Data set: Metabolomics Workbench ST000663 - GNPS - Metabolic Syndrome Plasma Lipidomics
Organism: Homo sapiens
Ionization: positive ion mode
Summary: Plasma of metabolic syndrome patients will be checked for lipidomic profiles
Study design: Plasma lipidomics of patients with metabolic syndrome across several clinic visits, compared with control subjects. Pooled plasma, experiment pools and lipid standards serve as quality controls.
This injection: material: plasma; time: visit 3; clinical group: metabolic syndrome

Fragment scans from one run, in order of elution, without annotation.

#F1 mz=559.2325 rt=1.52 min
215.144 20
223.053 60
271.206 26
279.116 39
297.125 51
335.178 45
353.187 34
430.080 61
440.102 24
486.144 186
542.207 999
559.233 119

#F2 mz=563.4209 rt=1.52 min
89.119 17
133.064 15
195.045 19
261.115 22
443.137 19
444.275 38
503.288 20
503.311 70
503.353 196
522.319 17
545.409 31
546.262 69
546.370 42
563.422 999

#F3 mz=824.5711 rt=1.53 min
133.086 14
175.095 9
184.073 10
247.205 9
305.250 14
397.290 23
414.320 14
496.336 90
497.343 153
498.346 145
762.503 24
764.499 28
807.547 89
824.572 999

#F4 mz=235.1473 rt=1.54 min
57.071 30
98.979 30
123.041 61
157.015 25
179.092 54
179.111 105
189.070 76
203.089 65
204.094 129
205.103 507
219.115 110
220.124 999

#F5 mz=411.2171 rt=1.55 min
59.058 10
59.064 31
131.084 16
133.066 63
147.077 17
149.022 67
149.091 125
207.097 59
277.148 91
411.217 999

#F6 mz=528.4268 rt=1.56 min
88.113 448
104.105 52
279.232 101
339.281 96
345.302 44
356.290 49
387.288 516
431.183 54
469.287 130
507.328 53
510.286 118
510.305 53
511.395 136
528.422 999

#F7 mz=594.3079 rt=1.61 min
104.108 47
162.947 14
184.072 42
236.984 16
294.050 11
419.191 48
431.185 49
449.190 20
475.219 35
478.262 106
482.743 20
534.287 114
535.230 12
594.307 999

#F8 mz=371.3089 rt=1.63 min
71.087 87
72.090 52
85.102 38
89.059 89
93.069 42
121.064 242
122.068 167
133.086 87
158.105 53
165.091 242
166.093 175
227.128 804
228.131 999
354.274 315

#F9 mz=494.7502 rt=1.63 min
117.010 92
147.020 147
165.032 47
183.033 49
183.042 80
184.071 208
229.001 568
271.054 199
365.173 104
379.105 141
435.167 999
435.191 148
477.220 652
477.393 251

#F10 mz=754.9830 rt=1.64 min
104.107 77
184.073 64
427.357 24
459.251 142
478.317 21
478.334 50
496.342 750
510.383 22
516.327 17
518.321 702
599.444 17
754.990 999

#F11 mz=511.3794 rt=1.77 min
124.999 49
184.073 999
185.076 262
438.184 23
451.160 26
452.168 22
493.345 57

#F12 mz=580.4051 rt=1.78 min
104.107 38
184.073 201
497.091 36
504.345 79
518.256 22
522.355 999
539.127 24
539.149 25
580.400 53

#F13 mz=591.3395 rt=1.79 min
59.062 999
228.998 974
436.187 672
478.054 176
478.072 176
494.412 716
540.067 561
542.328 375
556.445 190
574.248 771

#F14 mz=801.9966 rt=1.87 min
104.108 35
184.075 58
504.320 19
521.347 52
522.344 20
541.339 40
545.361 20
560.299 81
697.468 23
741.400 94
802.006 999

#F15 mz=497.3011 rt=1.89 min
59.063 210
104.107 186
125.001 83
184.074 689
185.078 193
235.007 104
319.196 103
411.167 83
433.115 74
441.176 999
455.128 87
459.192 73
479.334 253
497.295 192

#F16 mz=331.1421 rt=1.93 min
91.058 86
92.060 47
149.025 65
205.095 53
205.104 88
220.124 999
225.068 49
235.147 719
237.168 138
281.103 55
281.123 68
295.226 119
314.155 108
331.142 276

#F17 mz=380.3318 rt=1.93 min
89.059 54
133.085 77
149.024 42
195.122 110
215.020 40
251.049 409
257.247 22
319.186 123
320.197 999
337.199 34
338.207 301
339.175 25
363.312 399
380.333 173

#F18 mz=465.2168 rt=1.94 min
119.085 119
165.053 68
167.063 64
197.074 131
220.124 403
223.144 137
225.071 155
235.149 999
236.152 96
237.166 252
259.015 117
313.137 116
331.146 510
465.219 138

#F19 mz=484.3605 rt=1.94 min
104.109 55
105.111 44
161.126 36
184.077 98
235.148 55
236.150 88
239.171 100
305.172 121
320.196 90
431.350 157
439.245 289
449.368 99
467.380 31
484.364 999

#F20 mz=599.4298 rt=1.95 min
163.109 28
179.104 30
219.175 60
319.194 999
337.206 187
346.181 27
364.189 35
435.175 135
470.224 56
479.177 62
512.364 42
526.292 174
529.336 68
539.356 77

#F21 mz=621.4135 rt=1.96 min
184.073 999
185.081 201
505.279 222
517.144 449
560.282 467
561.296 351

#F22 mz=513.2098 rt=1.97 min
184.075 63
185.078 31
393.189 42
457.148 999
494.345 26
494.390 22
513.210 255

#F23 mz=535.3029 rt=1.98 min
104.108 456
119.088 687
184.076 461
256.963 999
274.973 313
277.214 503
321.213 271
414.958 513
475.185 741
475.263 508
476.277 467
493.131 252
504.337 254
510.359 854

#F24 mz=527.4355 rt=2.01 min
59.063 245
104.109 308
184.065 164
184.075 425
240.028 125
250.981 64
327.287 364
467.169 348
468.288 87
491.399 89
492.347 268
509.382 181
510.374 999

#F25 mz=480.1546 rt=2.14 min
149.046 113
207.032 388
223.063 715
225.041 203
267.001 101
281.050 999
297.081 481
299.063 244
355.069 438
371.103 365
429.087 93
445.121 82
463.133 322
480.156 103

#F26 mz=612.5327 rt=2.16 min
277.215 37
279.232 120
357.358 32
391.358 111
403.358 36
405.364 61
405.380 73
435.350 133
523.453 32
525.367 50
541.449 52
559.471 464
577.483 999
595.491 685

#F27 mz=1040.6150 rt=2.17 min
492.351 22
508.375 94
509.377 123
510.353 999
532.272 40
533.277 45
534.281 53
535.289 33
551.309 42
1040.622 231

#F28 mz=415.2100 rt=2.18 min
98.976 24
119.085 106
295.194 999
313.207 401
355.215 214
355.236 114
373.219 78
398.216 64
415.209 514

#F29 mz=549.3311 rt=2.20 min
119.086 366
120.089 144
133.065 80
134.068 27
263.127 91
264.131 73
307.117 26
308.121 24
397.202 51
398.203 102
411.179 27
412.182 55
531.274 54
532.276 999

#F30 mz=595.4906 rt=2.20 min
184.074 323
279.223 252
319.186 269
405.368 404
435.355 262
449.363 425
463.379 378
535.280 696
535.365 348
553.354 236
559.480 754
560.470 238
577.487 999
595.497 783

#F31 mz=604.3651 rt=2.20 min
74.107 114
119.086 157
341.302 41
604.356 999

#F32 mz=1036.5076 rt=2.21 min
119.087 38
307.117 21
397.202 61
411.183 25
531.274 999
548.298 443
1036.506 331

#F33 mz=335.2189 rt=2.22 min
149.026 51
335.219 999

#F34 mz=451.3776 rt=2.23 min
59.062 88
147.116 31
148.121 42
245.000 40
295.198 308
313.221 45
314.173 45
321.022 46
378.084 33
391.193 68
415.353 52
433.370 89
434.158 999
434.181 80

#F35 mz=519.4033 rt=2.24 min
125.063 6
146.981 26
238.154 24
239.169 33
263.255 30
295.199 105
313.200 19
314.266 9
460.247 34
460.288 23
501.364 47
501.392 152
519.398 999

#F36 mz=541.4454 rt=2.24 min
285.241 220
321.234 194
376.325 337
395.193 259
421.209 267
425.258 179
439.248 182
481.322 999
488.403 767
506.425 669
523.428 595
523.471 694
524.419 546
524.443 794

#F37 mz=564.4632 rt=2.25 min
119.084 230
340.249 179
397.317 345
413.192 173
415.319 263
433.320 366
462.119 209
493.401 410
505.245 300
511.416 384
529.435 910
547.268 166
547.440 999
553.258 342

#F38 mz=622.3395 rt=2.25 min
104.106 129
184.073 75
236.986 11
459.204 95
506.294 72
562.309 53
562.328 79
622.341 999

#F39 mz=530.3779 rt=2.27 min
86.097 8
104.108 12
131.008 9
341.304 135
342.313 7
347.311 51
469.820 9
471.303 325
528.699 8
530.376 999

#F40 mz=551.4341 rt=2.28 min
119.086 217
120.088 133
237.163 80
238.166 142
279.120 53
295.195 526
297.134 51
298.136 47
310.129 53
313.206 221
399.202 47
491.192 49
534.290 999
551.435 484

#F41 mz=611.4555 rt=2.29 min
184.069 44
279.233 66
295.193 999
313.205 520
355.215 86
449.118 57
524.367 87
551.432 918
558.453 93
558.474 48
569.442 141
576.471 223
594.476 146
611.455 232

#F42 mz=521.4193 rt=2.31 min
104.107 38
171.111 65
184.074 185
279.232 41
293.235 85
375.288 48
391.354 196
461.267 53
467.386 241
485.413 260
503.327 111
503.417 546
504.311 56
521.418 999

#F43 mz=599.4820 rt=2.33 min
59.063 176
104.105 233
119.084 187
163.114 219
321.268 512
477.135 999
524.342 393
531.273 527
539.322 265
539.369 398
546.349 535
582.446 138

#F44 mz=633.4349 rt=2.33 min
102.128 146
103.088 196
184.077 262
281.257 324
299.140 334
453.189 999
471.232 420
513.210 328
531.226 111
573.362 463
598.428 473

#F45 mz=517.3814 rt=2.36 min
135.084 31
195.117 38
223.052 97
237.163 346
241.062 25
241.199 70
271.205 27
295.200 28
297.135 149
397.123 32
405.120 437
461.187 999
461.234 23
517.384 338

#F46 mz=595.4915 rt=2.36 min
184.076 194
279.227 159
321.277 146
393.366 270
453.205 130
535.193 567
535.240 142
559.479 386
560.467 999
577.473 523
577.494 916
578.468 303
578.495 639
595.486 980

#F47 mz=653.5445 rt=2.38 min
59.063 185
59.080 23
184.075 155
185.075 62
524.185 35
524.365 52
525.367 105
533.363 35
540.057 59
543.337 36
563.325 73
633.463 58
636.299 96
653.546 999

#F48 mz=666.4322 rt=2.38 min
125.002 26
184.074 295
506.281 44
506.295 91
524.380 30
525.373 32
562.279 21
562.320 620
580.338 84
582.328 27
606.347 19
606.365 98
608.385 17
666.431 999

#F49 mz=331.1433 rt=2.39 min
91.057 202
92.060 90
149.021 216
150.027 140
205.096 169
205.111 101
220.124 999
233.160 72
235.149 852
236.117 290
277.215 78
295.223 202
296.226 162
323.219 127

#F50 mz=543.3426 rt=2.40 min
86.098 15
104.108 127
184.076 41
240.101 25
341.311 42
447.218 15
447.284 17
459.222 29
506.276 24
506.309 16
506.361 132
513.809 78
524.288 16
543.344 999

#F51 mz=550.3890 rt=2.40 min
119.086 547
133.064 177
135.080 78
184.075 220
235.149 102
237.161 420
279.123 154
297.134 151
309.128 170
399.214 97
413.195 181
477.168 66
533.286 999
550.383 591

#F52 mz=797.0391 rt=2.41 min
104.108 71
184.074 57
386.061 34
487.283 133
506.350 28
506.362 74
524.368 488
546.351 823
797.039 999

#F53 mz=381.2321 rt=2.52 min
320.172 20
321.210 999
339.219 245
340.178 21
357.234 43
381.230 145

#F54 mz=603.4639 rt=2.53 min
320.191 40
321.210 999
322.279 35
323.271 53
339.221 318
395.183 39
413.193 75
437.189 41
542.357 46
603.470 761

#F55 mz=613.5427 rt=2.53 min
185.117 87
279.232 350
280.234 369
297.244 149
298.248 104
315.251 121
316.256 126
392.361 95
406.373 140
436.353 181
560.477 427
578.487 999
596.483 195
596.506 412

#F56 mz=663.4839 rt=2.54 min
184.073 45
321.210 872
339.219 345
381.232 95
603.373 26
603.466 999

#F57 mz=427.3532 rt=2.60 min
59.065 17
95.089 43
165.091 479
289.212 111
427.352 999

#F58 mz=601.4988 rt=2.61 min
71.061 14
321.262 167
323.274 54
323.283 14
437.181 71
455.204 34
479.206 53
497.212 36
541.361 79
541.386 19
583.511 39
601.497 999

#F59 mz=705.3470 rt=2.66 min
69.047 193
299.078 49
342.022 53
372.092 18
372.114 82
373.097 18
430.117 20
644.303 120
645.303 217
645.336 251
662.327 73
663.320 110
663.343 514
705.353 999

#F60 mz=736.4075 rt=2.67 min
83.087 16
100.112 133
637.300 29
656.334 26
706.260 27
714.265 34
736.404 999

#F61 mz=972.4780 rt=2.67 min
525.180 23
581.242 178
637.303 999
654.331 343
972.482 184

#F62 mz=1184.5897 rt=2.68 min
119.085 26
307.118 25
397.200 52
411.180 37
531.273 999
548.300 150
581.242 20
637.301 95
1184.596 464

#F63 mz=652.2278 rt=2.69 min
124.995 32
184.073 999
581.234 557
591.819 211
637.314 802

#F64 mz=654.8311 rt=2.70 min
337.024 110
393.087 106
469.118 67
525.180 299
581.241 922
582.246 25
635.256 20
637.303 999
638.312 65

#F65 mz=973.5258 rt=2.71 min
525.179 22
581.242 161
582.244 115
583.248 22
637.304 999
638.308 813
639.311 235
654.330 266
655.334 223
656.338 67

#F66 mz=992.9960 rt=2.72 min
581.246 169
582.250 40
637.304 999
638.307 104
639.314 48
654.329 166
660.286 52
660.313 23
661.280 61
661.306 58
662.293 93
695.356 782
932.723 21
993.001 102

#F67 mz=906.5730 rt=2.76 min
270.279 656
281.053 14
355.071 16
429.090 27
581.240 68
637.302 303
654.333 21
906.575 999

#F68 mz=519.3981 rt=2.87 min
133.069 13
239.162 258
256.960 33
303.228 92
321.243 27
330.934 20
398.978 120
400.279 60
414.990 8
439.403 24
458.205 24
459.058 8
476.208 41
519.400 999

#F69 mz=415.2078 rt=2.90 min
119.081 70
119.090 149
161.132 108
214.947 62
256.973 45
274.979 282
415.208 999

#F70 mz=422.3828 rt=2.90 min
88.112 125
89.058 188
89.062 83
151.106 54
319.282 999
325.068 239
387.282 261
387.333 174
405.353 445
422.385 773

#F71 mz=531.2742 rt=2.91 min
117.072 19
119.085 567
129.055 13
133.065 95
135.079 17
235.149 12
243.104 19
263.129 109
279.126 27
307.112 49
397.199 97
411.182 57
531.272 999

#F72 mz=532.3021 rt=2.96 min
119.085 999
120.090 460
133.065 422
235.155 82
237.164 912
243.092 100
263.126 238
264.128 195
279.120 178
279.131 115
307.113 149
397.198 113
398.200 294
411.191 86

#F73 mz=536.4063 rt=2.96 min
104.106 110
119.087 18
184.079 66
239.170 13
281.052 150
282.140 27
299.067 42
326.966 15
534.692 75
536.402 999

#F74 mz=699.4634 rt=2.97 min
219.172 345
306.114 192
545.127 128
559.367 194
601.542 134
608.378 203
637.381 138
637.425 208
637.475 208
639.312 208
639.412 69
657.344 211
682.162 286
699.472 999

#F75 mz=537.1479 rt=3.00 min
211.013 142
211.021 83
223.067 128
229.028 179
267.004 174
274.988 68
281.050 168
285.011 124
297.085 99
355.071 827
371.102 999
372.941 240
481.161 421
503.107 73

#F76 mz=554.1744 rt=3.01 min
207.033 80
223.064 337
225.043 57
266.999 206
281.051 276
285.010 64
297.083 71
299.063 56
341.018 37
355.070 833
371.102 999
519.138 45
537.148 73
554.173 175

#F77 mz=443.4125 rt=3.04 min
130.931 344
172.982 198
190.991 364
247.259 320
309.207 999
323.218 257
327.214 245
327.226 272
338.999 346
341.240 542
368.283 173
382.987 177
383.020 177
383.232 530

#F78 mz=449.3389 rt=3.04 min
59.064 670
240.970 55
256.964 227
449.341 999

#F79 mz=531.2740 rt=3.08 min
117.071 17
119.086 530
133.065 108
135.081 20
235.148 24
243.107 13
253.171 12
263.128 97
277.104 19
307.115 42
397.198 103
411.180 73
531.270 999

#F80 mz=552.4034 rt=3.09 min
86.098 28
119.084 90
124.998 27
145.102 30
184.071 479
267.977 40
517.168 42
534.363 28
534.384 114
535.311 43
535.345 206
552.397 999

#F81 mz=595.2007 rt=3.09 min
59.064 270
187.146 29
410.861 86
414.964 304
559.474 468
560.474 252
560.505 50
577.475 410
577.512 77
595.200 999

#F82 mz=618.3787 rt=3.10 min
88.114 614
133.096 33
161.137 91
161.146 55
451.940 183
531.274 231
573.303 171
609.792 35
618.376 999

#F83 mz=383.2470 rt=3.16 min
277.119 31
323.225 999
341.235 419
359.252 55
383.253 163

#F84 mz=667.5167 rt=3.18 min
309.209 175
323.226 303
327.220 90
341.236 136
345.236 8
359.248 14
383.245 47
401.260 10
607.496 201
625.505 39
667.516 999

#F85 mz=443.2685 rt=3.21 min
165.076 42
309.210 459
309.223 112
323.003 29
323.225 999
327.205 81
327.220 173
341.237 559
383.158 32
383.246 392
401.258 122
443.267 865

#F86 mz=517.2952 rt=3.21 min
119.084 999
119.098 203
133.069 162
209.129 37
235.147 614
237.164 513
249.135 121
293.138 87
397.208 254
397.235 152
415.237 156
455.350 408
473.355 443

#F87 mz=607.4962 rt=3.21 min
219.177 35
323.206 42
323.227 999
341.237 489
359.243 44
431.364 32
431.390 160
547.208 128
607.500 816

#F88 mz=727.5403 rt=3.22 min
309.210 138
323.225 80
327.221 65
341.237 42
383.248 77
443.266 244
607.495 85
667.516 999
685.524 39
727.539 61

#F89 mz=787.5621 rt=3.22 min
309.211 118
327.220 49
383.246 73
401.257 38
443.268 777
461.278 44
635.496 54
653.500 71
667.518 190
727.539 383
787.560 999

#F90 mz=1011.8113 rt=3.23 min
309.210 33
401.256 20
635.488 32
653.497 35
667.516 953
685.525 51
727.536 159
951.791 40
1011.807 999

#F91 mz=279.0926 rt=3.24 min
54.995 100
98.975 999
116.987 87
121.028 148
149.023 633
158.997 647
159.035 153
173.048 89
177.006 122
201.048 611
205.086 58
219.017 195
219.056 230
237.058 166
